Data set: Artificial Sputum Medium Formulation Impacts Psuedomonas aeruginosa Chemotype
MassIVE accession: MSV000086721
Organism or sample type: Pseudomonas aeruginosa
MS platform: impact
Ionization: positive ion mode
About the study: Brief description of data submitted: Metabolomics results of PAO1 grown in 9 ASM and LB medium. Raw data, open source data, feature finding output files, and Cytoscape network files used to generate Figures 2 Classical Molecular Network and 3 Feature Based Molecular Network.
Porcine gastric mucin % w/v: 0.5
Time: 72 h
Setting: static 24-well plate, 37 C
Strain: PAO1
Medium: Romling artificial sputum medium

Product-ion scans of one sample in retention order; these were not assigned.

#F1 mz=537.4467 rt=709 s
- dominant (> 50 %): 274.1791,537.4473
- minor (≤ 15 %): 125.0702,159.0683,182.1875,275.1792,282.2727,286.1902,288.1968,327.1434,535.5067

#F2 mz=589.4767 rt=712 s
- dominant (> 50 %): 589.4784
- minor (≤ 15 %): 128.0721,169.0830,181.0841,198.1806,208.0680,300.9056,303.9112,363.9388,472.3797,529.8940,587.4612,587.5437

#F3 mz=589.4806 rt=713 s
- dominant (> 50 %): 589.4794
- minor (≤ 15 %): 97.0658,237.0879,300.9089,309.1989,372.2519,529.8917,530.8920,587.4545

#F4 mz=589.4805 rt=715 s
- dominant (> 50 %): 589.4786
- minor (≤ 15 %): 291.2388,313.9183,328.2362,332.2412,335.1432,529.8898

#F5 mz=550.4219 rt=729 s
- dominant (> 50 %): 286.1797
- intermediate (15–50 %): 287.1818
- minor (≤ 15 %): 137.0960,197.0781,211.0964,235.1249,270.1850,273.1532,284.1584,288.1913,298.3483,312.1979,313.1786,351.2156,396.2163,548.6064

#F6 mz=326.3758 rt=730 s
- dominant (> 50 %): 326.3748
- intermediate (15–50 %): 186.2188
- minor (≤ 15 %): 157.0761,187.2223

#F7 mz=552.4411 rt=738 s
- dominant (> 50 %): 288.1939,550.6276
- intermediate (15–50 %): 289.1991
- minor (≤ 15 %): 290.2046

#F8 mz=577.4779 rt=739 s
- dominant (> 50 %): 577.4808
- minor (≤ 15 %): 123.0399,135.1185,182.1883,189.1268,251.1237,257.1364,280.1609,295.1879,296.2027,298.1978,308.1227,314.2144,317.1242,478.8630,575.2851,575.3843

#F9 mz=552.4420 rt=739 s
- dominant (> 50 %): 288.1954
- intermediate (15–50 %): 550.6277
- minor (≤ 15 %): 289.1987,550.6835

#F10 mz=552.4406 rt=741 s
- dominant (> 50 %): 288.1943
- intermediate (15–50 %): 289.1986,550.6287
- minor (≤ 15 %): 290.2028,552.4438

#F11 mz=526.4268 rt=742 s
- dominant (> 50 %): 288.1956
- intermediate (15–50 %): 260.1638,289.1989
- minor (≤ 15 %): 134.0942,261.1693,524.5964,526.4261

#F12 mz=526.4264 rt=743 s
- dominant (> 50 %): 288.1941
- intermediate (15–50 %): 260.1640,289.1973
- minor (≤ 15 %): 261.1671,524.6078,526.4257

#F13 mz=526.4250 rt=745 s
- dominant (> 50 %): 288.1942
- intermediate (15–50 %): 260.1634,289.1995
- minor (≤ 15 %): 261.1673,290.2023

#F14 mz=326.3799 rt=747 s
- dominant (> 50 %): 326.3773
- intermediate (15–50 %): 186.2212
- minor (≤ 15 %): 157.0796,184.2074,187.2228,196.9750,251.1620,296.2987,324.2325

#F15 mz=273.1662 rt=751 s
- dominant (> 50 %): 273.1663
- intermediate (15–50 %): 232.0610,233.0674
- minor (≤ 15 %): 144.9894,146.9922,163.0537,172.0757,175.0655,213.2041,254.2537

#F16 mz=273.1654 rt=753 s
- dominant (> 50 %): 273.1660
- intermediate (15–50 %): 144.9920,232.0611
- minor (≤ 15 %): 132.9882,147.9979,149.0706,159.0678,161.8980,230.1358,233.0678,234.0511

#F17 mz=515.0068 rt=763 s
- dominant (> 50 %): 104.9923,186.9944
- intermediate (15–50 %): 268.9971
- minor (≤ 15 %): 187.9991,270.0008

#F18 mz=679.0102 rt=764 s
- dominant (> 50 %): 268.9968
- intermediate (15–50 %): 186.9943
- minor (≤ 15 %): 104.9919,187.9988,270.0010,350.9986,433.0016,434.0053

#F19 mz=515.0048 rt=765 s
- dominant (> 50 %): 104.9918,186.9935
- intermediate (15–50 %): 268.9962
- minor (≤ 15 %): 187.9976,269.9992

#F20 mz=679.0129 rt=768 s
- dominant (> 50 %): 268.9972
- intermediate (15–50 %): 186.9944
- minor (≤ 15 %): 104.9930,187.9994,270.0017,271.0034,351.0017,433.0035,515.0093

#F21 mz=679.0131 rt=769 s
- dominant (> 50 %): 268.9973
- intermediate (15–50 %): 186.9951
- minor (≤ 15 %): 104.9932,187.9983,228.9839,246.9501,270.0015,351.0018,352.9767,433.0020,434.0077,515.0025
